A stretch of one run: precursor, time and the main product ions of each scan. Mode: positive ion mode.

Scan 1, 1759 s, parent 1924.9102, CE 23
173.501 <0.68>
282.216 <0.81>
583.302 <0.86>
694.314 <0.77>
1089.632 <0.76>
1268.538 <0.87>
1273.226 <1.00>

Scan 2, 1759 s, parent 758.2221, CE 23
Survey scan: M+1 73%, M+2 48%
80.948 <0.08>
149.045 <0.05>
167.056 <0.06>
221.085 <0.13>
225.043 <0.10>
225.144 <0.04>
239.095 <0.19>
281.051 <0.31>
295.105 <0.05>
299.062 <1.00>
318.382 <0.05>
341.019 <0.10>
355.070 <0.47>
359.028 <0.42>
415.037 <0.40>
429.089 <0.74>
503.108 <0.57>
758.222 <0.10>

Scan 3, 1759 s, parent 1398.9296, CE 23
160.934 <0.56>
202.089 <1.00>
378.087 <0.64>
424.482 <0.56>
566.579 <0.61>
1135.493 <0.60>

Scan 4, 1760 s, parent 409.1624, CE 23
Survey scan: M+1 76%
73.914 <0.28>
88.978 <0.31>
108.055 <0.28>
115.018 <0.31>
168.893 <0.30>
193.040 <0.33>
202.066 <0.51>
383.853 <0.32>
409.163 <1.00>

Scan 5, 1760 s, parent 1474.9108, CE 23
172.132 <0.87>
208.918 <0.84>
233.908 <0.87>
312.742 <0.93>
323.192 <0.97>
345.340 <0.88>
370.292 <0.90>
433.198 <0.88>
551.724 <1.00>
582.604 <0.89>
615.212 <0.93>
800.930 <0.85>
842.631 <0.98>
977.654 <0.91>
1015.687 <0.91>
1227.770 <0.88>
1277.008 <1.00>
1341.781 <0.98>

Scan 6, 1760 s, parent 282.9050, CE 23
55.324 <0.69>
55.670 <0.70>
60.207 <0.70>
64.935 <0.64>
65.302 <0.78>
87.075 <0.85>
106.260 <0.81>
121.414 <1.00>
140.569 <0.70>

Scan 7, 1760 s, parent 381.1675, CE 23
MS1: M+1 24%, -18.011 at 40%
136.943 <0.07>
162.891 <0.06>
207.057 <0.07>
320.273 <0.07>
381.167 <1.00>

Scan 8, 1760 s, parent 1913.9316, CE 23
172.430 <0.91>
243.024 <1.00>
248.471 <0.88>
319.007 <0.93>
367.010 <0.88>
623.289 <0.89>
813.165 <0.91>

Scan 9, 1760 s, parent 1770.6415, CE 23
176.714 <0.80>
289.907 <1.00>
474.710 <0.84>
686.356 <0.89>
1067.604 <0.96>
1428.518 <0.86>

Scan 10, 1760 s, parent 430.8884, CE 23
72.066 <0.46>
87.915 <0.50>
202.066 <0.78>
336.824 <0.49>
361.024 <1.00>
421.762 <0.45>

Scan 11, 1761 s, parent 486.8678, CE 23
67.617 <0.80>
76.704 <1.00>
99.321 <0.90>
102.580 <0.91>
187.453 <0.84>
193.438 <0.95>
407.355 <0.90>
481.089 <0.80>

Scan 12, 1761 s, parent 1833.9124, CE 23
166.325 <0.77>
205.991 <0.81>
218.081 <0.80>
331.321 <0.80>
336.153 <0.73>
363.465 <0.79>
377.623 <0.80>
574.903 <0.68>
584.643 <1.00>
838.897 <0.87>
1328.057 <0.78>

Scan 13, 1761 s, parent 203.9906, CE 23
117.123 <0.17>
179.961 <0.19>
203.990 <1.00>

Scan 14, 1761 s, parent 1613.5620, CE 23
168.474 <0.82>
170.755 <0.85>
221.728 <0.88>
224.178 <0.84>
239.974 <0.72>
258.744 <0.86>
451.233 <0.81>
513.020 <0.80>
580.708 <0.93>
601.979 <0.92>
884.028 <0.85>
1119.654 <1.00>
1172.857 <0.99>
1425.504 <0.90>

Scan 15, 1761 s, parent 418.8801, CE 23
52.981 <0.88>
168.796 <1.00>
192.182 <0.99>
201.979 <0.93>
287.157 <0.90>
288.121 <0.86>
328.077 <0.92>

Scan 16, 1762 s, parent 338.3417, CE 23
50.637 <0.32>
56.205 <0.32>
66.408 <0.31>
86.162 <0.33>
109.221 <0.39>
117.696 <0.33>
134.615 <0.29>
137.578 <0.30>
148.248 <0.35>
163.326 <0.38>
229.854 <0.35>
276.514 <0.34>
338.343 <1.00>

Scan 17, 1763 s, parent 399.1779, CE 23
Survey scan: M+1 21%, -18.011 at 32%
72.104 <0.02>
188.772 <0.03>
218.795 <0.02>
284.193 <0.03>
399.178 <1.00>

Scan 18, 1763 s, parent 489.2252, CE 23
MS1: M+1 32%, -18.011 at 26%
64.937 <0.08>
77.872 <0.07>
95.895 <0.07>
132.173 <0.08>
156.095 <0.07>
161.003 <0.06>
177.876 <0.07>
310.916 <0.07>
361.115 <0.07>
418.995 <0.09>
473.409 <0.07>
478.074 <0.08>
489.225 <1.00>

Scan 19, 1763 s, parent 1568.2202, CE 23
150.470 <0.79>
152.496 <0.88>
159.725 <0.86>
200.896 <0.79>
220.012 <0.79>
277.822 <0.81>
659.766 <0.89>
721.026 <0.98>
1108.767 <1.00>

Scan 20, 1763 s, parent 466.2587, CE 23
71.914 <0.44>
111.153 <0.49>
159.030 <0.54>
202.089 <1.00>
240.785 <0.49>
326.928 <0.47>

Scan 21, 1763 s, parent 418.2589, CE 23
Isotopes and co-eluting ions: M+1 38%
65.422 <0.87>
88.978 <0.86>
117.782 <0.91>
140.269 <0.79>
235.125 <0.90>
329.487 <0.88>
350.893 <1.00>

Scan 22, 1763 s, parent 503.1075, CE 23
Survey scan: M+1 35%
106.005 <0.27>
149.045 <0.32>
196.040 <0.25>
281.050 <0.44>
299.062 <1.00>
405.321 <0.25>
415.037 <0.97>

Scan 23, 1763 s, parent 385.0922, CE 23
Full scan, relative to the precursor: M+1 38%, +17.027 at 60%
70.989 <0.14>
103.883 <0.12>
106.935 <0.15>
147.064 <0.14>
326.204 <0.15>
385.091 <1.00>

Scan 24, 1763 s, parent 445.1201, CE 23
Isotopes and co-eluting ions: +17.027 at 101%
58.045 <0.35>
60.906 <0.33>
65.966 <0.31>
74.998 <0.29>
359.029 <1.00>
420.816 <0.35>

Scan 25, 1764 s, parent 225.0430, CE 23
83.037 <0.27>
92.068 <0.27>
94.004 <0.32>
102.065 <0.31>
183.913 <0.30>
225.043 <1.00>

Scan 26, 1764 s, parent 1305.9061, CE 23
190.218 <0.85>
293.830 <0.86>
326.654 <0.84>
389.152 <1.00>
726.720 <0.78>

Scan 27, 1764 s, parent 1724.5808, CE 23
154.883 <0.76>
155.759 <0.75>
165.506 <0.88>
168.728 <0.78>
195.793 <0.87>
199.628 <0.83>
397.628 <0.78>
1312.540 <1.00>

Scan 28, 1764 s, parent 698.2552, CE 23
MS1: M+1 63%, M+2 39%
83.953 <0.34>
163.978 <0.31>
221.085 <0.49>
295.102 <0.53>
369.123 <1.00>
554.518 <0.47>
609.194 <0.35>

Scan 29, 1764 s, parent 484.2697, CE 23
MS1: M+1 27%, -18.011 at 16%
221.812 <0.47>
257.858 <0.49>
365.999 <0.45>
397.295 <0.41>
484.273 <1.00>

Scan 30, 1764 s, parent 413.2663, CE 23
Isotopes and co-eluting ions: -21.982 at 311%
133.088 <0.14>
155.052 <0.15>
155.852 <0.13>
331.115 <0.12>
413.267 <1.00>

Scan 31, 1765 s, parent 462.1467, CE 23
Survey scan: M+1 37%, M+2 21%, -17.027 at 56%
50.311 <0.95>
52.882 <0.94>
73.290 <0.77>
89.676 <0.90>
112.399 <0.93>
127.683 <0.91>
181.353 <0.95>
186.818 <0.92>
316.999 <1.00>

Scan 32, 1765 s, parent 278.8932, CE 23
53.483 <0.78>
55.507 <0.85>
55.649 <0.78>
62.648 <0.71>
68.451 <0.78>
79.129 <0.73>
96.398 <0.83>
117.153 <0.75>
139.814 <1.00>
155.338 <0.99>
163.465 <0.89>
181.727 <0.95>
255.566 <0.92>

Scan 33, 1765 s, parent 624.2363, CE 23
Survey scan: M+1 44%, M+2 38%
146.826 <0.86>
158.102 <0.89>
168.985 <0.86>
294.962 <0.81>
295.104 <1.00>
339.256 <0.79>
392.166 <0.82>

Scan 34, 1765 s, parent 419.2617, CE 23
96.102 <1.00>
104.106 <0.92>
120.106 <0.97>
162.073 <0.93>
165.912 <0.95>

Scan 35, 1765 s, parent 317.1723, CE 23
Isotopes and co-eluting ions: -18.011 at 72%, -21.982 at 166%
57.993 <0.65>
70.992 <0.58>
78.090 <0.55>
162.034 <0.59>
167.157 <0.61>
202.066 <1.00>
211.964 <0.66>

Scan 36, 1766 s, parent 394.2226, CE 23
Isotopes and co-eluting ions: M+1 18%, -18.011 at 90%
55.014 <0.61>
66.979 <0.75>
208.143 <0.67>
256.819 <0.73>
358.660 <0.82>
391.017 <1.00>

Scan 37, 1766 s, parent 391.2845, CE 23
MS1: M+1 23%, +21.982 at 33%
88.978 <1.00>
94.978 <0.67>
102.922 <0.62>
120.893 <0.72>
122.949 <0.74>
126.948 <0.66>
130.161 <0.67>
148.971 <0.75>
267.966 <0.62>
364.060 <0.71>

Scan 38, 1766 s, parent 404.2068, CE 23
55.159 <0.89>
57.636 <0.90>
77.457 <0.91>
82.657 <0.89>
89.753 <1.00>
105.295 <1.00>
137.254 <0.86>
142.459 <0.85>
148.635 <0.89>
178.519 <0.92>
308.211 <0.91>
326.052 <0.94>
401.083 <0.97>

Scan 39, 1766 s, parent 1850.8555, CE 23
160.409 <0.77>
163.159 <0.76>
177.916 <0.80>
180.832 <0.81>
189.967 <0.75>
198.185 <0.76>
225.598 <0.83>
740.360 <0.90>
1033.441 <1.00>
1043.407 <0.83>
1393.959 <0.85>
1693.427 <0.91>

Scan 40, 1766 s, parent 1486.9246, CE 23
158.117 <0.89>
291.918 <0.90>
418.324 <0.75>
549.521 <1.00>
553.897 <0.75>
730.269 <0.89>
912.587 <0.82>
963.877 <0.98>

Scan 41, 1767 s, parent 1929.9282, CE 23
157.554 <0.74>
168.139 <0.87>
241.681 <0.98>
304.944 <0.89>
401.566 <0.84>
642.390 <0.83>
745.124 <0.90>
1302.904 <0.83>
1824.251 <1.00>
1864.930 <0.95>

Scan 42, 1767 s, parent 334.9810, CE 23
70.997 <0.92>
98.654 <0.95>
112.232 <1.00>
202.450 <0.89>
318.662 <0.92>

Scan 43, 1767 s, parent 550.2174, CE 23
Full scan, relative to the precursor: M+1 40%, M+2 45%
64.000 <0.75>
145.084 <0.73>
389.854 <1.00>
462.386 <0.86>
545.917 <0.76>

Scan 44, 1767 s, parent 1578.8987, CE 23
157.831 <0.87>
176.254 <0.80>
223.970 <0.88>
238.619 <1.00>
242.843 <0.88>
306.053 <0.96>
385.067 <0.90>
454.954 <0.92>
671.755 <0.94>
713.321 <0.94>
717.773 <1.00>

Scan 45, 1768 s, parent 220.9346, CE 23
50.935 <0.26>
90.977 <1.00>
214.902 <0.20>

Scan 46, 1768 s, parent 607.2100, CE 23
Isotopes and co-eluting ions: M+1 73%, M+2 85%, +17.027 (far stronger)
64.978 <1.00>
128.142 <0.96>
155.139 <1.00>
565.824 <0.95>

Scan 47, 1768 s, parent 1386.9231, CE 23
224.860 <0.87>
466.098 <0.93>
473.169 <1.00>
594.880 <0.93>

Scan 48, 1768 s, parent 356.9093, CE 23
103.113 <0.87>
155.165 <1.00>
207.047 <0.87>
287.009 <0.90>

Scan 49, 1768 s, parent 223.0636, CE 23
63.010 <0.18>
143.973 <0.17>
223.064 <1.00>

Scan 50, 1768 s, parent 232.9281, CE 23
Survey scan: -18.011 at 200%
88.978 <1.00>
188.044 <0.83>
232.928 <0.94>

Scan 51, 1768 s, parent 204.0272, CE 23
73.065 <0.10>
87.982 <0.11>
88.978 <0.10>
119.097 <0.10>
204.027 <1.00>

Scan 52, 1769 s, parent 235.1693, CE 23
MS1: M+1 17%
179.107 <0.01>
235.169 <1.00>

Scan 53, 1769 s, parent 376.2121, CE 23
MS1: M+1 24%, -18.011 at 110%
65.039 <1.00>
226.140 <0.79>
326.940 <0.97>
342.720 <0.82>
345.698 <0.99>

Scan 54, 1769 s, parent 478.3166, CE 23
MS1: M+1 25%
70.020 <1.00>
78.927 <0.82>
93.096 <0.91>
160.933 <0.87>
244.177 <0.98>

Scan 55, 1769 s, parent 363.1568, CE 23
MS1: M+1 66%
97.017 <0.24>
152.894 <0.27>
233.055 <0.58>
363.157 <1.00>

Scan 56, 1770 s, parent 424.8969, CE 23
72.065 <0.76>
145.098 <0.72>
203.818 <1.00>
279.693 <0.79>
337.379 <0.80>

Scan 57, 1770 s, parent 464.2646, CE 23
56.041 <0.50>
67.066 <0.49>
82.892 <0.50>
126.076 <0.54>
131.001 <0.54>
202.066 <1.00>
309.090 <0.63>

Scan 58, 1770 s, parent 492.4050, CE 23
58.931 <1.00>
118.017 <0.86>
123.918 <0.94>
193.112 <0.81>
409.846 <0.91>
415.832 <0.95>

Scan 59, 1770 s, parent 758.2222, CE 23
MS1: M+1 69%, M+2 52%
149.045 <0.10>
167.056 <0.14>
202.089 <0.08>
221.085 <0.16>
225.043 <0.07>
239.095 <0.17>
281.051 <0.29>
295.103 <0.06>
299.062 <1.00>
341.018 <0.11>
355.069 <0.43>
359.029 <0.44>
369.121 <0.06>
415.036 <0.44>
429.089 <0.63>
503.107 <0.63>
594.914 <0.05>
758.223 <0.09>

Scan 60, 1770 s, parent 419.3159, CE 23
51.013 <0.82>
56.943 <0.73>
69.909 <0.81>
107.937 <1.00>
381.377 <0.84>

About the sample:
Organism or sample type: Homo sapiens
Mass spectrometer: Thermo Orbitrap Exploris 240
Study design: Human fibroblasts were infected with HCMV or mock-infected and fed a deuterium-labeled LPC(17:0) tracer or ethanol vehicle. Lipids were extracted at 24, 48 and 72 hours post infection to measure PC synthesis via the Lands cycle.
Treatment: HCMV infection (TB40/E-GFP)
Material: cultured fibroblast cells
Strain: HFF-hTERT fibroblasts
Time: 24 hours post infection
Sample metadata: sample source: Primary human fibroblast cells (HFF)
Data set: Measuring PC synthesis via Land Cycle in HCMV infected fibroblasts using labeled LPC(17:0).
